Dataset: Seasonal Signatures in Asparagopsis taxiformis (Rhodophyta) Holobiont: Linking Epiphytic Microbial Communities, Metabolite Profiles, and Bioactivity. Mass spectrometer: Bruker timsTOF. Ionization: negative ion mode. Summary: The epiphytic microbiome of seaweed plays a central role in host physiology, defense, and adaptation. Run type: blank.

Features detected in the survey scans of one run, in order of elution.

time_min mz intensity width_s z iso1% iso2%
3.38 224.9165 1.2e3 8 - - -
3.41 264.9256 1.2e3 15 - - -
3.46 140.9782 1.6e3 23 - - -
3.50 204.9712 1.4e3 23 - - -
3.62 117.9288 1.4e3 11 - - -
3.67 246.9302 1.4e3 14 - - -
3.67 142.9961 1.1e3 7 - - -
3.70 235.9056 1.3e3 26 - - -
3.74 224.9160 1.4e3 16 - - -
3.77 341.8696 1.1e3 10 - - -
3.79 370.8719 1.1e3 9 - - -
3.86 116.9506 1.6e3 23 - - -
3.89 264.9264 1.3e3 20 - - -
4.06 388.8377 1.3e3 8 - - -
4.15 116.9505 1.4e3 20 - - -
4.22 452.8126 1.5e3 81 - - -
4.22 341.8695 1.1e3 8 - - -
4.25 361.8676 1.6e3 61 - - -
4.25 397.8604 1.3e3 21 - - -
4.30 166.9573 1.2e3 9 - - -
4.47 224.9162 1.6e3 88 - - -
4.51 116.9508 1.6e3 9 - - -
4.53 308.8846 1.6e3 35 - - -
4.53 414.8490 1.3e3 9 - - -
4.63 330.8793 1.3e3 10 - - -
4.63 100.9732 1.2e3 9 - - -
4.66 370.8728 1.6e3 84 - - -
4.68 118.9517 1.4e3 14 - - -
4.68 612.7973 1.3e3 7 - - -
4.70 341.8696 1.3e3 8 - - -
4.71 436.8415 1.5e3 65 - - -
4.75 470.8376 1.3e3 5 - - -
4.80 414.8497 1.6e3 21 - - -
4.80 450.8191 1.4e3 15 - - -
4.85 330.8795 1.4e3 11 - - -
4.97 246.9429 1.3e3 19 - - -
4.97 606.7801 1.1e3 6 - - -
4.99 116.9507 1.6e3 20 - - -
4.99 410.8257 1.5e3 76 - - -
5.01 142.9964 1.3e3 19 - - -
5.02 522.8065 1.3e3 12 - - -
5.06 308.8842 1.2e3 8 - - -
5.11 416.8994 1.4e3 23 - - -
5.24 512.9808 1.6e3 17 - - -
5.24 458.8292 1.4e3 42 - - -
5.24 522.8070 1.2e3 16 - - -
5.24 450.8191 1.1e3 15 - - -
5.40 114.9342 1.3e3 10 - - -
5.42 522.1849 1.6e3 4 - - -
5.43 500.2029 1.4e3 4 - - -
5.54 262.9077 1.6e3 60 - - -
5.59 246.9305 1.6e3 71 - - -
5.59 224.9162 1.2e3 10 - - -
5.62 246.8994 1.6e3 21 - - -
5.62 370.8729 1.5e3 12 - - -
5.74 142.9964 1.4e3 22 - - -
5.78 450.8205 1.5e3 30 - - -
5.78 467.8332 1.2e3 14 - - -
5.81 144.9652 1.4e3 86 - - -
5.86 410.8259 1.4e3 14 - - -
5.90 370.8728 1.4e3 10 - - -
5.93 414.8502 1.4e3 30 - - -
5.95 503.8243 1.5e3 45 - - -
5.95 467.8333 1.4e3 12 - - -
5.97 361.8692 1.3e3 6 - - -
5.98 452.8148 1.2e3 8 - - -
6.02 368.8838 1.2e3 12 - - -
6.07 355.8740 1.5e3 35 - - -
6.16 134.9732 1.6e3 35 - - -
6.16 410.8252 1.1e3 16 - - -
6.21 160.9495 1.5e3 38 - - -
6.24 478.8276 1.3e3 13 - - -
6.31 114.9340 1.4e3 28 - - -
6.34 640.7797 1.1e3 12 - - -
6.40 564.7936 1.5e3 74 - - -
6.41 361.8699 1.1e3 8 - - -
6.46 114.9342 1.3e3 5 - - -
6.46 629.7848 1.2e3 7 - - -
6.52 482.8717 1.2e3 12 - - -
6.56 580.8123 1.2e3 17 - - -
6.57 160.9498 1.6e3 20 - - -
6.59 164.9786 1.1e3 6 - - -
6.61 450.8248 1.5e3 11 - - -
6.62 523.8209 1.4e3 32 - - -
6.70 180.9262 1.2e3 14 - - -
6.73 306.8981 1.2e3 11 - - -
6.77 436.8405 1.4e3 16 - - -
6.77 474.8483 1.4e3 57 - - -
6.79 482.8712 1.5e3 7 - - -
7.01 236.1059 1.2e3 11 - - -
7.01 306.8989 1.2e3 8 - - -
7.22 344.8777 1.4e3 9 - - -
7.22 564.7930 1.2e3 13 - - -
7.24 425.8471 1.3e3 16 - - -
7.26 354.8603 1.3e3 22 - - -
7.26 145.9709 1.2e3 8 - - -
7.31 299.2599 1.5e3 6 - - -
7.40 379.1931 1.2e3 6 - - -
7.52 221.1546 1.2e3 22 - - -
7.80 154.9473 1.3e3 17 - - -
7.89 144.9651 1.4e3 29 - - -
7.96 354.8600 1.5e3 38 - - -
7.98 328.8875 1.3e3 11 - - -
8.00 261.0598 1.2e3 7 - - -
8.00 116.9619 1.2e3 13 - - -
8.05 144.9650 1.3e3 6 - - -
8.11 367.1641 1.2e3 11 - - -
8.21 470.2424 1.2e3 7 - - -
8.23 144.9646 1.6e3 9 - - -
8.30 641.1765 1.6e3 21 - - -
8.36 248.8953 1.5e3 50 - - -
8.36 166.9577 1.4e3 7 - - -
8.48 116.9622 1.5e3 20 - - -
8.48 345.2832 1.5e3 23 - - -
8.50 134.8946 1.4e3 21 - - -
8.54 261.0597 1.3e3 45 - - -
8.54 536.2150 1.1e3 13 - - -
8.62 236.1060 1.2e3 10 - - -
8.67 240.0795 1.2e3 9 - - -
8.69 447.2560 1.5e3 24 - - -
8.69 429.2142 1.2e3 11 - - -
8.73 495.3675 1.1e3 10 - - -
8.75 527.1989 1.6e3 46 - - -
8.77 365.2192 1.2e3 12 - - -
8.82 116.9626 1.4e3 16 - - -
8.95 184.8639 1.4e3 24 - - -
8.98 489.1917 1.5e3 41 - - -
9.00 523.2176 1.1e3 13 - - -
9.29 345.0159 1.6e3 18 - - -
9.29 510.2633 1.1e3 12 - - -
9.34 599.5436 1.6e3 14 - - -
9.36 469.2296 1.4e3 10 - - -
9.40 421.1497 1.3e3 8 - - -
9.47 411.2588 1.4e3 37 - - -
9.50 435.2604 1.2e3 8 - - -
9.54 471.2708 1.6e3 32 - - -
9.59 448.2428 1.5e3 6 - - -
9.59 612.2721 1.4e3 9 - - -
9.61 199.1701 1.3e3 9 - - -
9.66 710.2668 1.3e3 6 - - -
9.69 419.1996 1.6e3 9 - - -
9.69 417.2010 1.3e3 18 - - -
9.69 591.4639 1.1e3 6 - - -
9.71 184.8637 1.6e3 16 - - -
9.74 841.4802 1.5e3 51 - - -
9.74 921.4377 1.4e3 11 - - -
9.79 842.4766 1.6e3 50 - - -
9.82 457.2598 1.3e3 15 - - -
9.82 511.2605 1.2e3 12 - - -
9.84 294.1796 1.4e3 17 - - -
9.88 470.4218 1.5e3 9 - - -
9.88 410.4005 1.5e3 7 - - -
9.91 540.2713 1.5e3 12 - - -
9.97 411.2573 1.2e3 14 - - -
10.30 600.5212 1.6e3 7 - - -
10.30 469.2291 1.4e3 26 - - -
10.33 218.8311 1.5e3 39 - - -
10.42 465.1863 1.6e3 9 - - -
10.45 728.6406 1.2e3 14 - - -
10.48 641.3057 1.6e3 11 - - -
10.51 456.2714 1.2e3 8 - - -
10.56 829.5681 1.4e3 17 - - -
10.56 469.2875 1.2e3 23 - - -
10.59 715.5032 1.6e3 7 - - -
10.62 725.5318 1.6e3 8 - - -
10.65 282.2519 1.4e3 12 - - -
10.71 739.4932 1.2e3 7 - - -
10.74 140.9380 1.4e3 62 - - -
10.77 549.4222 1.2e3 15 - - -
10.80 703.5399 1.3e3 16 - - -
10.80 198.8396 1.2e3 9 - - -
10.83 433.2630 1.3e3 20 - - -
10.90 671.2969 1.5e3 38 - - -
10.90 739.4736 1.4e3 13 - - -
10.93 774.6369 1.5e3 16 - - -
10.93 404.3279 1.5e3 35 - - -
10.93 282.2522 1.4e3 11 - - -
10.93 553.3125 1.3e3 32 - - -
10.96 779.5183 1.5e3 19 - - -
10.96 115.0765 1.5e3 20 - - -
10.96 725.4988 1.4e3 16 - - -
10.96 569.2828 1.4e3 14 - - -
10.96 138.9405 1.3e3 29 - - -
10.99 753.5508 1.6e3 26 - - -
10.99 720.0542 1.6e3 11 - - -
10.99 311.1689 1.6e3 31 - - -
10.99 469.2878 1.5e3 23 - - -
10.99 103.0038 1.4e3 11 - - -
10.99 720.1963 1.4e3 9 - - -
10.99 410.2672 1.2e3 13 - - -
11.02 898.5635 1.6e3 14 - - -
11.02 591.4316 1.6e3 47 - - -
11.02 421.2815 1.5e3 11 - - -
11.02 659.3796 1.5e3 16 - - -
11.02 671.3499 1.4e3 16 - - -
11.02 143.1077 1.2e3 19 - - -
11.05 294.1799 1.6e3 55 - - -
11.05 714.5824 1.5e3 15 - - -
11.05 531.3733 1.5e3 41 - - -
11.05 629.3688 1.4e3 9 - - -
11.05 625.3992 1.4e3 24 - - -
11.08 477.3881 1.4e3 34 - - -
11.08 665.5368 1.4e3 20 - - -
11.08 626.5019 1.4e3 11 - - -
11.08 275.0548 1.1e3 6 - - -
11.11 615.5219 1.4e3 6 - - -
11.14 627.5193 1.4e3 18 - - -
11.14 613.5028 1.2e3 10 - - -
11.14 433.2633 1.1e3 6 - - -
11.18 588.4767 1.2e3 7 - - -
11.20 359.0148 1.6e3 8 - - -
11.20 591.4670 1.6e3 16 - - -
11.22 598.5071 1.4e3 8 - - -
11.54 108.9022 1.1e3 9 - - -
11.59 150.8870 1.5e3 11 - - -
11.63 290.9041 1.5e3 13 - - -
11.63 184.8640 1.4e3 15 - - -
11.67 152.8839 1.6e3 10 - - -
11.69 382.8415 1.6e3 8 - - -
11.70 135.8949 1.5e3 14 - - -
11.70 156.9552 1.5e3 16 - - -
11.72 261.0599 1.6e3 9 - - -
11.79 130.9519 1.2e3 5 - - -
11.90 450.8311 1.4e3 11 - - -
11.90 408.8296 1.2e3 13 - - -
11.96 460.8250 1.3e3 8 - - -
12.00 596.7857 1.6e3 38 - - -
12.05 184.9683 1.5e3 10 - - -
12.05 178.9032 1.3e3 28 - - -
12.05 418.8508 1.2e3 16 - - -
12.09 390.8318 1.4e3 11 - - -
12.09 520.8267 1.4e3 10 - - -
12.09 609.7907 1.2e3 15 - - -
12.11 613.8010 1.6e3 13 - - -
12.11 314.9011 1.3e3 12 - - -
12.11 456.8038 1.3e3 15 - - -
12.13 690.7596 1.6e3 19 - - -
12.13 626.7906 1.6e3 21 - - -
12.13 668.7680 1.6e3 26 - - -
12.13 192.9111 1.4e3 8 - - -
12.13 303.9101 1.3e3 9 - - -
12.15 350.8400 1.5e3 24 - - -
12.15 791.7399 1.4e3 16 - - -
12.16 662.7688 1.6e3 25 - - -
12.16 715.7559 1.2e3 10 - - -
12.18 630.7840 1.6e3 18 - - -
12.20 732.7526 1.5e3 12 - - -
12.20 629.7891 1.5e3 16 - - -
12.20 284.8677 1.3e3 18 - - -
12.20 637.7779 1.3e3 13 - - -
12.20 649.7663 1.3e3 5 - - -
12.20 453.8507 1.2e3 6 - - -
12.22 661.7761 1.6e3 8 - - -
12.22 768.7353 1.5e3 15 - - -
12.22 682.7715 1.4e3 10 - - -
12.25 368.3851 1.4e3 15 - - -
12.27 348.8891 1.6e3 31 - - -
12.27 450.8375 1.3e3 26 - - -
12.27 116.9600 1.3e3 19 - - -
12.27 573.8071 1.2e3 9 - - -
12.27 654.7876 1.2e3 14 - - -
12.27 189.9428 1.2e3 6 - - -
12.27 478.8323 1.1e3 11 - - -
12.29 638.7736 1.6e3 17 - - -
12.29 482.8306 1.5e3 9 - - -
12.30 534.8167 1.5e3 31 - - -
12.30 576.8068 1.3e3 15 - - -
12.34 597.7976 1.2e3 7 - - -
12.35 555.8096 1.5e3 34 - - -
12.37 429.8485 1.4e3 19 - - -
12.37 426.8428 1.4e3 24 - - -
12.37 500.8161 1.2e3 18 - - -
12.39 490.8194 1.3e3 8 - - -
12.41 328.8890 1.6e3 36 - - -
12.42 410.8623 1.3e3 11 - - -
12.44 393.8582 1.2e3 24 - - -
12.46 446.8403 1.6e3 12 - - -
12.56 492.8126 1.3e3 10 - - -
12.58 470.8359 1.3e3 7 - - -
12.60 452.8179 1.6e3 29 - - -
12.65 198.9370 1.5e3 31 - - -
12.90 300.8853 1.6e3 8 - - -
13.02 220.9004 1.4e3 11 - - -
13.04 172.9584 1.6e3 36 - - -
13.21 201.0259 1.3e3 16 - - -
13.25 452.8123 1.3e3 7 - - -
13.40 201.0254 1.1e3 5 - - -
13.50 198.9369 1.0e3 8 - - -
13.54 311.8925 1.6e3 21 - - -
13.54 450.8219 1.3e3 12 - - -
13.56 397.8597 1.5e3 10 - - -
13.56 425.8444 1.0e3 6 - - -
13.57 381.8694 1.3e3 9 - - -
13.64 156.9435 1.4e3 23 - - -
13.68 416.9000 1.5e3 33 - - -
13.68 134.9732 1.2e3 11 - - -
13.70 284.8682 1.2e3 9 - - -
13.72 341.0445 1.5e3 5 - - -
13.82 344.8783 1.3e3 9 - - -
13.83 161.1005 1.2e3 9 - - -
13.85 417.8584 1.5e3 6 - - -
13.87 184.9682 1.6e3 28 - - -
13.87 546.8256 1.5e3 24 - - -
13.87 450.8252 1.3e3 6 - - -
13.87 246.9304 1.2e3 17 - - -
13.90 522.8064 1.4e3 26 - - -
14.01 284.8686 1.5e3 10 - - -
14.05 354.8607 1.6e3 9 - - -
14.18 248.8958 1.5e3 23 - - -
14.29 405.1575 1.5e3 12 - - -
14.29 367.1645 1.4e3 15 - - -
14.30 343.2683 1.6e3 24 - - -
14.30 430.2502 1.2e3 12 - - -
14.34 535.2124 1.3e3 24 - - -
14.37 118.9271 1.4e3 72 - - -
14.39 100.9337 1.3e3 17 - - -
14.41 512.3628 1.2e3 17 - - -
14.42 446.2425 1.4e3 16 - - -
14.42 449.2949 1.3e3 12 - - -
14.44 617.4831 1.6e3 26 - - -
14.46 703.5038 1.6e3 22 - - -
14.46 534.3543 1.5e3 18 - - -
14.46 587.3392 1.4e3 5 - - -
14.51 702.5977 1.1e3 14 - - -
14.54 529.4638 1.6e3 22 - - -
14.54 475.3867 1.4e3 20 - - -
14.65 690.2846 1.3e3 20 - - -
14.67 240.0789 1.3e3 20 - - -
14.72 368.8379 1.2e3 11 - - -
14.76 178.9033 1.3e3 15 - - -
